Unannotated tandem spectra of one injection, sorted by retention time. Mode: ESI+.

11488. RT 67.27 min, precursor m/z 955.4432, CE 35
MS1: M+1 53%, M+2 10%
[672.5835,2%] [673.3876,3%] [705.4095,6%] [775.2178,2%] [776.2763,12%] [793.2618,18%] [794.3129,100%] [818.6235,2%]
[836.4710,3%] [902.2045,4%] [920.3837,6%] [938.3677,5%]

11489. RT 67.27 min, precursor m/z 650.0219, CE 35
[253.1592,21%] [271.1134,69%] [289.3300,32%] [341.1066,25%] [408.0067,34%] [478.1316,26%] [508.5927,25%] [514.8106,28%]
[517.1837,64%] [520.0744,25%] [543.3713,28%] [560.1865,21%] [575.3802,24%] [576.3401,45%] [616.4859,27%] [622.4665,28%]
[631.4835,100%] [632.4775,52%]

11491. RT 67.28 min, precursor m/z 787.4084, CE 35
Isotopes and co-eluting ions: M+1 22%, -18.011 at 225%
[271.0725,26%] [272.0242,18%] [287.0254,100%] [415.4983,23%] [515.2456,24%] [543.5250,10%] [583.4008,12%] [589.4375,11%]
[595.0593,13%] [611.7061,20%] [649.5032,13%] [655.2865,34%] [683.1543,10%] [696.5894,18%] [706.1622,11%] [733.7609,14%]
[743.5280,14%] [756.1766,19%]

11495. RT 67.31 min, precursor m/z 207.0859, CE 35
[68.9709,6%] [89.0274,18%] [107.0301,3%] [110.9800,8%] [129.0188,20%] [133.0522,37%] [145.0454,26%] [146.8795,26%]
[149.0680,4%] [151.0478,80%] [161.0391,5%] [165.0125,5%] [176.2110,10%] [177.0495,5%] [179.0503,6%] [189.0550,100%]
[191.0137,4%] [192.0913,4%]

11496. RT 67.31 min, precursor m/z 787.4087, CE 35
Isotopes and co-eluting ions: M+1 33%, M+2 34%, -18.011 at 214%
[271.0582,57%] [287.0625,100%] [313.1423,12%] [385.3351,7%] [407.3964,10%] [495.6689,11%] [533.4473,16%] [541.7183,7%]
[611.0528,17%] [624.8854,9%] [651.1411,8%] [655.4832,9%] [671.5208,11%] [717.7844,15%] [727.4744,6%] [743.2553,7%]
[755.3547,12%] [769.2366,6%]

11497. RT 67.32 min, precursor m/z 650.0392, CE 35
[225.0325,20%] [296.8626,21%] [342.3546,23%] [461.3253,22%] [465.0588,27%] [480.4302,22%] [499.0118,29%] [501.1118,32%]
[502.1147,64%] [555.2210,17%] [575.4111,18%] [576.3970,29%] [590.7475,18%] [594.2055,20%] [605.5610,68%] [617.3592,20%]
[631.3414,100%] [632.5574,40%]

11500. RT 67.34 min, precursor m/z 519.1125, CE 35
[271.0735,100%] [433.1635,24%] [475.1789,4%] [501.2773,4%]

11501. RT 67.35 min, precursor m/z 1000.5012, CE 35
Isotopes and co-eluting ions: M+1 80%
[318.0636,2%] [513.5412,3%] [606.1116,3%] [674.5118,2%] [691.6676,2%] [693.3842,2%] [709.3645,60%] [745.4895,2%]
[763.5377,6%] [820.1544,16%] [820.7958,6%] [838.3342,100%] [871.2985,60%] [925.3917,6%] [982.2562,12%]

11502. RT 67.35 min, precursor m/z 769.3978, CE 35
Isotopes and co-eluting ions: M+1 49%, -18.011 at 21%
[361.0142,13%] [371.3118,16%] [413.2693,19%] [435.9025,27%] [476.3366,14%] [518.4050,15%] [558.2166,24%] [572.2769,39%]
[576.3182,31%] [607.1390,16%] [608.3270,57%] [638.5274,34%] [666.4300,16%] [698.3902,17%] [708.9722,22%] [732.2731,28%]
[734.3720,75%] [752.2230,100%]

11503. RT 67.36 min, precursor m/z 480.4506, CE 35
[221.2563,12%] [251.1818,16%] [293.1805,12%] [299.2002,25%] [325.9252,23%] [327.3194,19%] [333.2943,12%] [391.3951,15%]
[416.1472,15%] [417.1331,13%] [420.1964,35%] [421.7232,24%] [422.3343,23%] [423.2636,78%] [444.3408,17%] [462.3885,100%]
[463.2894,47%] [471.3388,40%]

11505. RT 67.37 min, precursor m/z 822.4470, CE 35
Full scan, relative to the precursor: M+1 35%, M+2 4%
[377.3470,4%] [445.2010,10%] [445.8127,3%] [462.8751,17%] [463.5203,11%] [487.7938,6%] [505.0090,5%] [553.2968,6%]
[554.1595,3%] [607.3298,100%] [644.6674,5%] [660.3397,4%] [703.7469,4%] [751.5285,4%] [769.0085,22%] [769.6779,6%]
[800.9105,10%] [803.8563,11%]

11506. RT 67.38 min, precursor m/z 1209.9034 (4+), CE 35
[669.6171,19%] [702.5797,25%] [796.4566,17%] [848.3368,20%] [884.5024,62%] [1011.3035,20%] [1029.2385,34%] [1047.6687,26%]
[1054.2429,100%] [1070.4229,60%] [1079.6097,31%] [1145.7352,21%] [1155.2363,52%] [1191.1582,84%] [1261.0354,96%] [1262.3274,32%]
[1426.9502,41%] [1466.5536,31%]

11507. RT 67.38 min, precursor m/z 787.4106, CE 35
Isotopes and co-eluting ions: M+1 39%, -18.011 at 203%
[271.1323,20%] [287.1022,100%] [301.1725,15%] [495.4172,24%] [575.2204,11%] [587.2967,8%] [609.4861,9%] [613.3159,9%]
[639.5168,40%] [643.1909,10%] [651.6407,12%] [653.4526,10%] [655.1655,34%] [689.3912,11%] [743.4031,19%] [744.2374,14%]
[754.4773,10%] [769.3437,26%]

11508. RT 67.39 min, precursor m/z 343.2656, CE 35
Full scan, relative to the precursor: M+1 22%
[307.2961,5%] [314.2830,2%] [325.2300,100%]

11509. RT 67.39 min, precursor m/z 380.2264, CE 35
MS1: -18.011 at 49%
[148.9416,10%] [169.9941,6%] [181.0359,8%] [190.9070,6%] [209.8441,7%] [218.1136,13%] [269.1346,8%] [270.8713,7%]
[305.2100,8%] [317.3204,9%] [331.3998,8%] [334.2843,19%] [338.3450,9%] [344.2953,13%] [352.2025,16%] [362.1629,100%]
[362.9976,17%] [364.3687,7%]

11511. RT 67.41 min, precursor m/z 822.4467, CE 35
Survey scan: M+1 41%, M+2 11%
[252.8793,3%] [387.2491,4%] [430.1570,2%] [445.3812,11%] [463.3771,57%] [480.7182,5%] [541.2353,3%] [607.4135,100%]
[612.1100,2%] [621.9732,2%] [625.3507,7%] [630.4583,3%] [751.3024,26%] [768.8907,14%] [778.3705,3%] [786.7506,15%]
[789.8780,5%] [804.2355,8%]

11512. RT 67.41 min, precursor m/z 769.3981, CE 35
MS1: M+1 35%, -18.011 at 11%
[255.2112,7%] [267.2794,7%] [289.2639,6%] [389.3663,9%] [463.4373,13%] [469.2808,7%] [555.3726,11%] [571.4864,6%]
[607.3904,54%] [625.6044,6%] [637.1918,8%] [679.5399,7%] [682.0557,7%] [703.2140,6%] [709.2203,14%] [715.6297,6%]
[733.6162,14%] [751.3352,100%]

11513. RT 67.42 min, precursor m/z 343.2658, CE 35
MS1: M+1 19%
[307.3741,4%] [325.2545,100%]

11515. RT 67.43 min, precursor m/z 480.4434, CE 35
[201.0400,15%] [250.2116,9%] [262.0620,8%] [337.3773,10%] [352.8884,15%] [374.8792,12%] [382.7631,21%] [403.3080,9%]
[419.8365,15%] [420.4467,14%] [422.2117,28%] [423.2880,59%] [438.2564,13%] [443.0349,15%] [445.1378,23%] [446.3296,12%]
[462.1600,76%] [463.2154,100%]

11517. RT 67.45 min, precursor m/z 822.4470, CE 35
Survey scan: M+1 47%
[316.3583,3%] [377.2309,4%] [413.2521,5%] [445.3018,10%] [463.2180,29%] [558.2631,5%] [607.4066,100%] [660.4617,3%]
[687.2863,3%] [750.9227,7%] [751.6552,7%] [753.0377,4%] [754.1365,8%] [756.3049,4%] [766.4186,3%] [768.8027,3%]
[769.4443,15%] [804.1473,8%]

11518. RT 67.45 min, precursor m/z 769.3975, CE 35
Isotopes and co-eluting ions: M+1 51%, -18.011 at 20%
[267.2014,19%] [303.2898,16%] [309.2241,16%] [415.3643,28%] [425.3439,16%] [463.4918,14%] [571.5536,19%] [589.3049,57%]
[607.2133,68%] [620.5264,22%] [621.5457,25%] [645.5777,24%] [681.5497,20%] [710.6492,20%] [713.4929,20%] [733.3069,95%]
[750.8311,37%] [751.4435,100%]

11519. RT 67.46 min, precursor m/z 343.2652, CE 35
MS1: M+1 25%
[307.2230,4%] [325.2376,100%]

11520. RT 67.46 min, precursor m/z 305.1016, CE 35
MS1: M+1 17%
[202.9628,100%]

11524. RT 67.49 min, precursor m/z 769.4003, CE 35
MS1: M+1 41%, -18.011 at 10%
[267.2090,15%] [271.3163,11%] [275.2765,10%] [285.1403,13%] [361.4324,10%] [463.2655,25%] [483.3072,24%] [495.1531,13%]
[531.2267,12%] [589.2358,29%] [607.3697,86%] [637.0838,11%] [673.4865,11%] [679.7094,10%] [710.3575,11%] [733.2278,23%]
[751.5096,100%] [752.2850,20%]

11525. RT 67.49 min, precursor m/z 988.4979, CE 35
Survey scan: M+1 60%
[576.3912,3%] [661.3812,5%] [679.3401,48%] [697.2943,14%] [738.4298,2%] [751.3492,2%] [774.5331,3%] [790.3765,3%]
[808.3865,11%] [826.3466,100%] [841.2949,10%] [859.2394,8%] [904.8958,2%] [913.4490,3%] [970.3481,6%]

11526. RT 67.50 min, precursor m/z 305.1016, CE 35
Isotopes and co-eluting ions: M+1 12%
[202.9802,100%] [286.9984,3%]

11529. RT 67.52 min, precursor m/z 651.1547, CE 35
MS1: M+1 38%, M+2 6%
[271.0313,100%] [403.1215,3%] [433.1266,6%] [475.0538,3%] [519.1277,67%] [565.1653,5%]

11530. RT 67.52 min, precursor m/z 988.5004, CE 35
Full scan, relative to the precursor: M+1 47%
[501.3406,2%] [661.4796,5%] [679.3502,48%] [697.4301,11%] [751.4771,4%] [790.4684,3%] [808.4688,14%] [826.4025,100%]
[841.3180,12%] [859.3236,5%] [913.4954,2%] [970.4412,5%]

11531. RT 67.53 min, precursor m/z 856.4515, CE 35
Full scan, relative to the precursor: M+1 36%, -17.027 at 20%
[298.2191,6%] [352.3275,6%] [470.0460,9%] [509.4503,9%] [570.6133,12%] [571.2957,10%] [575.7365,8%] [582.3857,6%]
[605.4183,9%] [648.3311,16%] [676.6456,10%] [693.4997,59%] [694.4677,100%] [717.2620,23%] [724.2418,14%] [796.1605,13%]
[821.0153,9%] [838.0755,8%]

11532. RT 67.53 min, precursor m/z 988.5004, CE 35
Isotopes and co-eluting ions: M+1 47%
[502.3660,3%] [662.2980,4%] [679.3206,15%] [680.3801,39%] [697.3499,5%] [698.3441,11%] [752.5658,2%] [791.3781,2%]
[808.1581,2%] [809.4423,9%] [826.5060,21%] [827.3478,100%] [842.3466,7%] [859.0414,2%] [860.3326,12%] [905.5010,3%]
[914.4707,3%] [971.5046,6%]

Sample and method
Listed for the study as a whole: Petroselinum crispum, blank sample
Mass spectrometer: LTQ-FT (Thermo Fisher Scientific)
This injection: organism: Petroselinum crispum; cultivar: Paramount; tissue: shoot; treatment: greenhouse grown
Dataset: LC-MS analysis of parsley
